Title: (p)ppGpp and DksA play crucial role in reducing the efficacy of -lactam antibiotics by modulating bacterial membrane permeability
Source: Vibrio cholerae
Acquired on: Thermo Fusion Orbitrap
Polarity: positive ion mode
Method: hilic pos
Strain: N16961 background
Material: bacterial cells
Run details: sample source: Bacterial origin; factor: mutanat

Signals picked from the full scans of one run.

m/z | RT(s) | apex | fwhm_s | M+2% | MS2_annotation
275.2583 | 411 | 1.2e6 | 142 | 1 | C16H35O3+
237.0904 | 411 | 2.3e5 | 11 | 6 | C8H17N2O4S+
292.2846 | 411 | 1.9e5 | 128 | - | C16H38NO3+
462.1466 | 413 | 1.2e5 | 57 | - |
233.1748 | 415 | 2.6e5 | 345 | - | C12H25O4+
684.2558 | 415 | 1.6e5 | 7 | - |
261.2425 | 416 | 5.1e5 | 138 | 2 | C15H33O3+
278.2690 | 416 | 2.2e5 | 129 | - |
314.7875 | 422 | 2.0e5 | 11 | - |
212.8518 | 423 | 2.0e5 | 39 | - |
232.8418 | 423 | 1.6e5 | 11 | - |
176.8754 | 425 | 5.5e6 | 11 | 22 |
94.9298 | 425 | 1.3e6 | 11 | - |
220.9015 | 425 | 8.2e5 | 9 | 22 |
112.8958 | 425 | 3.6e5 | 12 | - |
330.8188 | 425 | 3.2e5 | 7 | - |
274.8523 | 425 | 2.7e5 | 9 | - |
313.2139 | 425 | 2.5e5 | 14 | 7 |
630.7837 | 425 | 2.4e5 | 7 | - |
308.8497 | 425 | 2.4e5 | 9 | - |
668.7396 | 425 | 1.9e5 | 7 | - |
472.7856 | 425 | 1.8e5 | 7 | - |
374.8087 | 425 | 1.5e5 | 7 | - |
276.8680 | 425 | 1.5e5 | 7 | - |
766.7163 | 425 | 1.4e5 | 7 | - |
299.1983 | 425 | 1.4e5 | 14 | - |
332.8170 | 425 | 1.3e5 | 9 | - |
584.8147 | 425 | 1.3e5 | 9 | - |
632.7819 | 425 | 1.3e5 | 7 | - |
670.7378 | 425 | 1.2e5 | 7 | - |
632.7631 | 425 | 1.1e5 | 7 | - |
114.8928 | 425 | 1.1e5 | 12 | - |
532.8070 | 425 | 1.1e5 | 7 | - |
234.9173 | 427 | 1.8e7 | 9 | 22 |
136.9403 | 427 | 1.7e7 | 9 | 14 |
332.8943 | 427 | 1.4e7 | 9 | 30 |
430.8713 | 427 | 3.2e6 | 9 | 37 |
290.8837 | 427 | 2.0e6 | 9 | 28 |
528.8481 | 427 | 1.9e6 | 7 | 42 |
318.8786 | 427 | 1.7e6 | 9 | 30 |
372.8293 | 427 | 1.3e6 | 9 | 34 |
626.8250 | 427 | 9.7e5 | 7 | - |
470.8063 | 427 | 6.5e5 | 9 | 43 |
122.9246 | 427 | 5.5e5 | 9 | - |
628.8232 | 427 | 4.8e5 | 7 | - |
666.7601 | 427 | 4.3e5 | 5 | - |
336.8904 | 427 | 4.2e5 | 9 | - |
628.8045 | 427 | 4.1e5 | 7 | - |
416.8555 | 427 | 3.9e5 | 7 | - |
724.8021 | 427 | 3.4e5 | 7 | - |
514.8325 | 427 | 3.2e5 | 9 | - |
530.8280 | 427 | 2.9e5 | 9 | - |
238.9134 | 427 | 2.9e5 | 9 | - |
764.7371 | 427 | 2.7e5 | 5 | - |
192.9066 | 427 | 2.6e5 | 7 | - |
568.7833 | 427 | 2.5e5 | 7 | - |
668.7584 | 427 | 2.2e5 | 7 | - |
486.8376 | 427 | 2.2e5 | 9 | - |
630.8026 | 427 | 2.1e5 | 7 | - |
334.8736 | 427 | 1.9e5 | 9 | - |
96.9278 | 427 | 1.9e5 | 11 | - |
434.8672 | 427 | 1.6e5 | 7 | - |
418.8536 | 427 | 1.3e5 | 7 | - |
532.8253 | 427 | 1.3e5 | 7 | - |
516.8305 | 427 | 1.3e5 | 5 | - |
570.7812 | 427 | 1.2e5 | 7 | - |
310.8473 | 427 | 1.2e5 | 7 | - |
358.8137 | 427 | 1.2e5 | 7 | - |
822.7794 | 427 | 1.1e5 | 7 | - |
316.9204 | 429 | 2.9e6 | 5 | - |
414.8973 | 429 | 1.2e6 | 7 | - |
318.9184 | 429 | 6.7e5 | 5 | - |
512.8742 | 429 | 5.7e5 | 7 | - |
274.9097 | 429 | 5.7e5 | 5 | - |
302.9046 | 429 | 2.9e5 | 5 | - |
454.8324 | 429 | 2.7e5 | 5 | - |
650.7864 | 429 | 1.5e5 | 5 | - |
218.9433 | 430 | 5.4e6 | 5 | 16 |
160.9014 | 430 | 1.8e6 | 5 | - |
144.9275 | 430 | 1.5e6 | 5 | - |
398.9235 | 430 | 1.3e6 | 5 | - |
120.9663 | 430 | 9.0e5 | 5 | - |
480.9268 | 430 | 6.5e5 | 12 | - |
162.8995 | 430 | 2.8e5 | 9 | - |
204.9276 | 430 | 1.7e5 | 5 | - |
284.9725 | 432 | 6.8e6 | 7 | 7 |
366.9755 | 432 | 3.3e6 | 5 | 6 |
202.9693 | 432 | 3.1e6 | 7 | - |
448.9785 | 432 | 1.9e6 | 7 | 6 |
308.9336 | 432 | 1.0e6 | 5 | - |
390.9366 | 432 | 6.8e5 | 5 | - |
270.9567 | 432 | 6.2e5 | 5 | - |
554.9428 | 432 | 4.8e5 | 5 | - |
472.9397 | 432 | 4.6e5 | 5 | - |
636.9457 | 432 | 3.8e5 | 5 | - |
352.9598 | 432 | 2.5e5 | 5 | - |
434.9629 | 432 | 1.9e5 | 5 | - |
628.9586 | 432 | 1.8e5 | 5 | - |
516.9661 | 432 | 1.1e5 | 5 | - |
332.9522 | 434 | 4.8e5 | 14 | - |
376.9421 | 434 | 1.7e5 | 12 | - |
210.9566 | 434 | 1.3e5 | 10 | - |
164.9301 | 434 | 1.2e5 | 12 | - |
268.9154 | 434 | 1.1e5 | 9 | - |
644.9330 | 436 | 4.4e5 | 21 | - |
808.9392 | 436 | 4.1e5 | 19 | - |
726.9362 | 436 | 4.0e5 | 19 | - |
550.9495 | 436 | 3.7e5 | 17 | - |
496.9584 | 436 | 3.5e5 | 14 | - |
562.9300 | 436 | 3.5e5 | 14 | - |
622.9513 | 436 | 2.5e5 | 19 | - |
578.9614 | 436 | 2.3e5 | 19 | - |
540.9481 | 436 | 2.3e5 | 19 | - |
414.9554 | 436 | 1.9e5 | 12 | - |
704.9543 | 436 | 1.8e5 | 19 | - |
685.9343 | 436 | 1.7e5 | 10 | - |
212.9722 | 436 | 1.7e5 | 19 | - |
468.9464 | 436 | 1.5e5 | 19 | - |
786.9575 | 436 | 1.5e5 | 19 | - |
246.9511 | 436 | 1.3e5 | 19 | - |
518.9661 | 436 | 1.2e5 | 19 | - |
350.9186 | 436 | 1.2e5 | 19 | - |
678.9304 | 436 | 1.2e5 | 16 | - |
521.9288 | 436 | 1.2e5 | 10 | - |
603.9315 | 436 | 1.1e5 | 10 | - |
226.9879 | 437 | 4.0e6 | 21 | - |
244.9540 | 437 | 3.8e5 | 19 | - |
509.9480 | 437 | 3.5e5 | 19 | - |
591.9511 | 437 | 3.2e5 | 17 | - |
632.9524 | 437 | 3.1e5 | 17 | - |
673.9537 | 437 | 3.1e5 | 17 | - |
714.9557 | 437 | 2.7e5 | 17 | - |
755.9571 | 437 | 2.7e5 | 16 | - |
796.9585 | 437 | 2.5e5 | 16 | - |
890.9424 | 437 | 2.4e5 | 17 | - |
408.9603 | 437 | 2.0e5 | 19 | - |
695.9671 | 437 | 1.5e5 | 16 | - |
144.9849 | 437 | 1.5e5 | 21 | - |
767.9376 | 437 | 1.4e5 | 10 | - |
777.9703 | 437 | 1.4e5 | 14 | - |
292.9597 | 439 | 4.6e6 | 19 | 1 |
374.9628 | 439 | 3.4e6 | 19 | 2 |
172.9798 | 439 | 7.0e5 | 19 | - |
278.9440 | 439 | 2.0e5 | 19 | - |
744.4780 | 439 | 2.0e5 | 16 | - |
360.9470 | 439 | 1.9e5 | 19 | - |
326.9571 | 439 | 1.6e5 | 19 | - |
240.9672 | 439 | 1.1e5 | 17 | - |
186.9954 | 441 | 3.0e7 | 19 | 1 |
104.9924 | 441 | 1.9e7 | 21 | - |
538.9689 | 441 | 4.2e6 | 19 | - |
254.9829 | 441 | 4.1e6 | 19 | 1 |
456.9658 | 441 | 2.7e6 | 19 | 3 |
579.9705 | 441 | 9.1e5 | 16 | - |
580.4722 | 441 | 2.8e5 | 16 | - |
90.9768 | 441 | 2.8e5 | 21 | - |
524.9532 | 441 | 2.7e5 | 17 | - |
606.9563 | 441 | 2.7e5 | 19 | - |
688.9593 | 441 | 2.4e5 | 17 | - |
572.9647 | 441 | 2.2e5 | 17 | - |
662.4752 | 441 | 2.1e5 | 16 | - |
736.9701 | 441 | 2.0e5 | 16 | - |
390.9940 | 441 | 1.7e5 | 19 | - |
837.9601 | 441 | 1.7e5 | 16 | - |
818.9731 | 441 | 1.6e5 | 16 | - |
531.9611 | 441 | 1.6e5 | 17 | - |
919.9633 | 441 | 1.3e5 | 16 | - |
268.9986 | 443 | 5.4e7 | 19 | 1 |
620.9718 | 443 | 3.3e6 | 19 | 3 |
702.9747 | 443 | 2.8e6 | 16 | 3 |
418.9890 | 443 | 1.8e6 | 16 | 2 |
336.9859 | 443 | 1.6e6 | 17 | - |
500.9920 | 443 | 1.4e6 | 16 | 3 |
582.9951 | 443 | 1.1e6 | 16 | 3 |
664.9980 | 443 | 9.5e5 | 14 | 4 |
497.9674 | 443 | 7.4e5 | 17 | - |
568.4914 | 443 | 7.0e5 | 14 | - |
661.9733 | 443 | 6.4e5 | 16 | - |
516.9869 | 443 | 6.1e5 | 19 | - |
485.9867 | 443 | 5.9e5 | 14 | - |
743.9764 | 443 | 5.7e5 | 16 | - |
560.9820 | 443 | 4.8e5 | 16 | - |
519.9804 | 443 | 4.1e5 | 16 | - |
691.4960 | 443 | 4.1e5 | 14 | - |
825.9796 | 443 | 4.0e5 | 16 | - |
297.2400 | 443 | 3.9e5 | 23 | - |
732.4976 | 443 | 3.2e5 | 14 | - |
472.9971 | 443 | 3.0e5 | 19 | - |
911.0074 | 443 | 2.9e5 | 12 | - |
724.9879 | 443 | 2.6e5 | 14 | - |
765.9896 | 443 | 2.6e5 | 10 | - |
683.9865 | 443 | 2.5e5 | 14 | - |
539.4706 | 443 | 2.5e5 | 16 | - |
907.9827 | 443 | 2.3e5 | 14 | - |
703.4766 | 443 | 2.2e5 | 14 | - |
621.4736 | 443 | 2.1e5 | 16 | - |
654.9675 | 443 | 2.0e5 | 16 | - |
770.9623 | 443 | 2.0e5 | 17 | 23 |
785.4797 | 443 | 2.0e5 | 16 | - |
498.4690 | 443 | 2.0e5 | 17 | - |
442.9502 | 443 | 1.9e5 | 19 | - |
490.9631 | 443 | 1.8e5 | 17 | - |
806.9912 | 443 | 1.7e5 | 12 | - |
993.0107 | 443 | 1.7e5 | 12 | - |
852.9654 | 443 | 1.6e5 | 16 | - |
847.9929 | 443 | 1.5e5 | 10 | - |
867.4828 | 443 | 1.3e5 | 14 | - |
561.4834 | 443 | 1.2e5 | 14 | - |
613.9640 | 443 | 1.2e5 | 16 | - |
351.0017 | 444 | 2.7e7 | 17 | 2 |
433.0048 | 444 | 2.3e7 | 16 | 2 |
515.0079 | 444 | 1.7e7 | 14 | 3 |
597.0109 | 444 | 1.2e7 | 14 | 3 |
679.0138 | 444 | 8.7e6 | 12 | 4 |
761.0166 | 444 | 5.5e6 | 12 | 5 |
843.0196 | 444 | 3.3e6 | 12 | 6 |
526.9882 | 444 | 2.7e6 | 14 | - |
567.9897 | 444 | 2.6e6 | 14 | - |
784.9778 | 444 | 2.0e6 | 16 | 5 |
608.9912 | 444 | 1.9e6 | 14 | - |
925.0229 | 444 | 1.6e6 | 12 | 7 |
649.9927 | 444 | 1.5e6 | 12 | - |
690.9941 | 444 | 1.2e6 | 12 | - |
866.9810 | 444 | 1.1e6 | 16 | 6 |
731.9957 | 444 | 9.3e5 | 12 | - |
720.0151 | 444 | 7.6e5 | 10 | - |
638.0122 | 444 | 7.2e5 | 10 | - |
772.9973 | 444 | 6.9e5 | 12 | - |
747.0012 | 444 | 6.9e5 | 14 | - |
527.4899 | 444 | 6.6e5 | 14 | - |
609.4930 | 444 | 6.1e5 | 12 | - |
650.4945 | 444 | 4.9e5 | 14 | - |
813.9991 | 444 | 4.8e5 | 12 | - |
802.0183 | 444 | 4.7e5 | 10 | - |
829.0044 | 444 | 4.6e5 | 14 | - |
855.0005 | 444 | 4.0e5 | 12 | - |
601.9834 | 444 | 3.2e5 | 14 | - |
720.5169 | 444 | 3.0e5 | 9 | - |
773.4990 | 444 | 2.9e5 | 12 | - |
642.9849 | 444 | 2.9e5 | 14 | - |
896.0020 | 444 | 2.7e5 | 10 | - |
679.5155 | 444 | 2.6e5 | 9 | - |
884.0215 | 444 | 2.6e5 | 9 | - |
761.5185 | 444 | 2.5e5 | 9 | - |
638.5138 | 444 | 2.5e5 | 9 | - |
713.0072 | 444 | 2.1e5 | 10 | - |
814.5006 | 444 | 2.1e5 | 10 | - |
283.2244 | 444 | 2.1e5 | 23 | - |
672.0057 | 444 | 2.1e5 | 9 | - |
802.5200 | 444 | 1.9e5 | 9 | - |
937.0037 | 444 | 1.9e5 | 10 | - |
754.0091 | 444 | 1.9e5 | 10 | - |
631.0045 | 444 | 1.8e5 | 9 | - |
486.4885 | 444 | 1.7e5 | 12 | - |
855.5023 | 444 | 1.7e5 | 10 | - |
795.0105 | 444 | 1.6e5 | 9 | - |
843.5215 | 444 | 1.6e5 | 9 | - |
826.4813 | 444 | 1.5e5 | 14 | - |
597.5123 | 444 | 1.4e5 | 9 | - |
836.0122 | 444 | 1.3e5 | 10 | - |
966.0251 | 444 | 1.2e5 | 9 | - |
884.5232 | 444 | 1.1e5 | 10 | - |
888.9945 | 444 | 1.1e5 | 12 | - |
877.0138 | 444 | 1.1e5 | 10 | - |
602.4849 | 444 | 1.1e5 | 10 | - |
948.9843 | 446 | 6.1e5 | 16 | 7 |
978.0053 | 446 | 1.6e5 | 9 | - |
739.9830 | 446 | 1.2e5 | 9 | - |
555.9675 | 446 | 1.2e5 | 16 | - |
530.9815 | 448 | 9.5e5 | 7 | - |
612.9844 | 448 | 5.6e5 | 7 | - |
694.9876 | 448 | 3.7e5 | 9 | - |
534.9749 | 448 | 3.5e5 | 5 | - |
575.9767 | 448 | 3.3e5 | 10 | - |
546.9555 | 448 | 2.5e5 | 7 | - |
776.9909 | 448 | 2.4e5 | 7 | - |
616.9780 | 448 | 2.2e5 | 14 | - |
657.9794 | 448 | 2.1e5 | 10 | - |
698.9807 | 448 | 2.0e5 | 9 | - |
367.9787 | 448 | 1.8e5 | 7 | - |
718.9488 | 448 | 1.8e5 | 7 | - |
710.9618 | 448 | 1.7e5 | 5 | - |
800.9519 | 448 | 1.6e5 | 7 | - |
878.9617 | 448 | 1.5e5 | 16 | - |
540.9733 | 448 | 1.4e5 | 19 | - |
858.9940 | 448 | 1.3e5 | 7 | - |
270.1748 | 448 | 1.3e5 | 19 | - |
267.8299 | 448 | 1.3e5 | 10 | - |
792.9644 | 448 | 1.2e5 | 5 | - |
751.9625 | 448 | 1.2e5 | 7 | - |
576.4784 | 448 | 1.1e5 | 7 | - |
128.9536 | 450 | 4.2e6 | 23 | - |
284.9724 | 450 | 3.6e6 | 9 | - |
202.9693 | 450 | 1.4e6 | 7 | 7 |
250.9491 | 450 | 8.3e5 | 7 | - |
308.9336 | 450 | 5.0e5 | 7 | - |
242.9618 | 450 | 4.4e5 | 9 | - |
390.9366 | 450 | 3.3e5 | 7 | - |
554.9428 | 450 | 2.8e5 | 5 | - |
270.9566 | 450 | 2.2e5 | 9 | - |
636.9456 | 450 | 2.2e5 | 7 | - |
120.9663 | 450 | 2.0e5 | 12 | - |
472.9396 | 450 | 2.0e5 | 9 | - |
300.9463 | 450 | 1.6e5 | 7 | - |
458.9449 | 450 | 1.6e5 | 7 | - |
210.9566 | 450 | 1.4e5 | 9 | - |
234.9178 | 451 | 3.5e5 | 5 | - |
316.9209 | 451 | 2.8e5 | 7 | - |
168.9460 | 451 | 1.9e5 | 7 | - |
274.9103 | 451 | 1.9e5 | 5 | - |
266.9231 | 451 | 1.6e5 | 5 | - |
318.9002 | 451 | 1.1e5 | 5 | - |
144.9276 | 453 | 7.7e5 | 14 | - |
218.9433 | 453 | 1.3e5 | 14 | - |
250.8917 | 453 | 1.3e5 | 9 | - |
136.9402 | 457 | 1.2e5 | 41 | - |
160.9014 | 464 | 2.3e5 | 73 | - |
147.1129 | 512 | 2.9e5 | 11 | - |
175.1190 | 515 | 2.8e5 | 14 | - | Arginine, C6H14N4O2 [M+H]+
130.0976 | 515 | 1.2e5 | 14 | - | C5H12N3O+
193.1434 | 554 | 1.4e5 | 600 | - | C9H21O4+
157.1700 | 650 | 1.2e5 | 37 | - |
176.8753 | 701 | 1.8e5 | 578 | - |
112.8958 | 756 | 2.0e5 | 589 | - |
135.1017 | 835 | 1.4e5 | 600 | - |
140.0020 | 888 | 1.1e5 | 577 | - |
80.0496 | 914 | 1.7e5 | 614 | - | C5H6N+
114.0915 | 1028 | 9.0e5 | 600 | - | C6H12NO+
114.0915 | 1055 | 9.2e5 | 13 | - | C6H12NO+
176.8753 | 1060 | 1.4e5 | 13 | - |
135.1016 | 1060 | 1.2e5 | 13 | - |
139.1118 | 1060 | 1.1e5 | 252 | - | Isophorone, C9H14O [M+H]+
462.1469 | 1094 | 1.2e6 | 307 | 21 |
419.3157 | 1097 | 1.1e5 | 736 | - | C26H43O4+
304.2483 | 1097 | 1.1e5 | 357 | - | C16H30O4 [M+NH4]+
139.1118 | 1106 | 1.3e5 | 110 | - | Isophorone, C9H14O [M+H]+
614.4840 | 1175 | 1.1e5 | 9 | - |
279.1592 | 1177 | 3.9e5 | 11 | - | C16H23O4+
149.0234 | 1177 | 1.6e5 | 12 | - | C8H5O3+
526.4315 | 1177 | 1.4e5 | 11 | - | C27H60NO8+
482.4052 | 1177 | 1.4e5 | 9 | - | C25H56NO7+
570.4577 | 1177 | 1.3e5 | 11 | - | C29H64NO9+
317.1150 | 1177 | 1.2e5 | 9 | - |
438.3790 | 1177 | 1.2e5 | 9 | - |
297.0583 | 1181 | 4.9e5 | 11 | 18 |
116.0530 | 1181 | 1.5e5 | 11 | - |
391.2844 | 1182 | 1.4e5 | 12 | - |
371.3157 | 1182 | 1.2e5 | 12 | - |
680.4803 | 1197 | 1.9e5 | 23 | 12 |
532.4395 | 1198 | 2.5e5 | 21 | 4 |
553.3688 | 1200 | 1.6e5 | 21 | 10 |
176.8753 | 1213 | 1.7e5 | 188 | - |
242.2844 | 1218 | 1.4e6 | 9 | 1 | Tetrabutylammonium, C16H36N [M]+
